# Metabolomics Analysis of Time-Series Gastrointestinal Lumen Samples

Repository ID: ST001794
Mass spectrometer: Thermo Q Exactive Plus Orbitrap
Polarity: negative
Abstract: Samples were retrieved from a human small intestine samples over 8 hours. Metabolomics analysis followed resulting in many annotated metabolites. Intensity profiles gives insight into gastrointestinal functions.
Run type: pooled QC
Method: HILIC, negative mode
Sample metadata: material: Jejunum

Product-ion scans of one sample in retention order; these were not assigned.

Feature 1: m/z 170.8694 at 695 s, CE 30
#m/z,Relative
126.8795,100

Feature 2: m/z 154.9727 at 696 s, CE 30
#m/z,Relative
110.9827,100
154.9727,20
66.9930,20

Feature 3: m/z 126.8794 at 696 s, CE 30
#m/z,Relative
126.8795,100
82.9879,7
68.9206,5
70.8939,4

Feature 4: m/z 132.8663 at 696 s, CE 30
#m/z,Relative
132.8662,100
115.0019,2
71.0122,1
116.8753,1
70.0045,1

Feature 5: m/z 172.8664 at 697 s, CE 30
#m/z,Relative
128.8764,100

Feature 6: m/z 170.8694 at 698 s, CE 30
#m/z,Relative
126.8794,100

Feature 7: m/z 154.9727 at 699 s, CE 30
#m/z,Relative
110.9827,100
154.9726,16
66.9929,16

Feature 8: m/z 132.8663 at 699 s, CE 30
#m/z,Relative
132.8661,100
115.0018,2
71.0121,1
73.4370,1

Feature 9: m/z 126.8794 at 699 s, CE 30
#m/z,Relative
126.8795,100
70.5187,4
62.1048,4
77.9176,4
110.1642,4

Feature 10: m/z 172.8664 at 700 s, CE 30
#m/z,Relative
128.8764,100

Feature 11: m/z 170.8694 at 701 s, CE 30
#m/z,Relative
126.8794,100

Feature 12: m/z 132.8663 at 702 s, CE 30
#m/z,Relative
132.8662,100
115.0021,2
71.0121,2
130.6120,1
52.5087,1
97.4285,1
75.7698,1
113.5997,1
92.4655,1

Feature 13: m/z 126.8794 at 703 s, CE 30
#m/z,Relative
126.8795,100
93.9395,5
108.9866,5
80.9054,4
66.9840,4

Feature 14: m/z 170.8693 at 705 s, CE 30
#m/z,Relative
126.8794,100

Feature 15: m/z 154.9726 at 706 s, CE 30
#m/z,Relative
110.9828,100
154.9725,20
66.9929,18

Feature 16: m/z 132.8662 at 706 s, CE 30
#m/z,Relative
132.8662,100
115.0022,2
71.0122,1
103.3012,1
64.4278,1
71.3496,1
98.6005,1
74.3859,1

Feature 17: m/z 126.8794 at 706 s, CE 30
#m/z,Relative
126.8794,100
113.0738,5
58.9841,5
61.2286,5
92.3882,5
79.4051,4

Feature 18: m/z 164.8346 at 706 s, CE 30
#m/z,Relative
164.8346,100
136.9305,16

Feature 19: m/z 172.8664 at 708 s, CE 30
#m/z,Relative
128.8764,100

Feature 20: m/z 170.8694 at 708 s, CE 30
#m/z,Relative
126.8794,100

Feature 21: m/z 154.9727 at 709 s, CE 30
#m/z,Relative
110.9827,100
154.9724,20
66.9929,18

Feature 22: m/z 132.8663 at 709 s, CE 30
#m/z,Relative
132.8662,100
71.0120,2
117.3208,1
90.9049,1

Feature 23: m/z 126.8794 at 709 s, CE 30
#m/z,Relative
126.8795,100
62.0686,5
69.0356,4

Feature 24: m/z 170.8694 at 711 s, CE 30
#m/z,Relative
126.8794,100

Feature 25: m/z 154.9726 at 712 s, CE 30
#m/z,Relative
110.9827,100
154.9725,20
66.9930,18
126.9016,2

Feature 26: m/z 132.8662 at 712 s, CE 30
#m/z,Relative
132.8662,100
115.0019,2
71.0122,1

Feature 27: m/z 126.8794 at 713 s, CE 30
#m/z,Relative
126.8793,100
69.8909,5
64.0282,5

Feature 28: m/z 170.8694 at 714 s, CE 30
#m/z,Relative
126.8794,100

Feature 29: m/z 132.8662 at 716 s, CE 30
#m/z,Relative
132.8662,100
115.0021,2
71.0122,1
103.1710,1

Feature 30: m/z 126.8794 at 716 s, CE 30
#m/z,Relative
126.8793,100
82.9870,5
74.0064,5
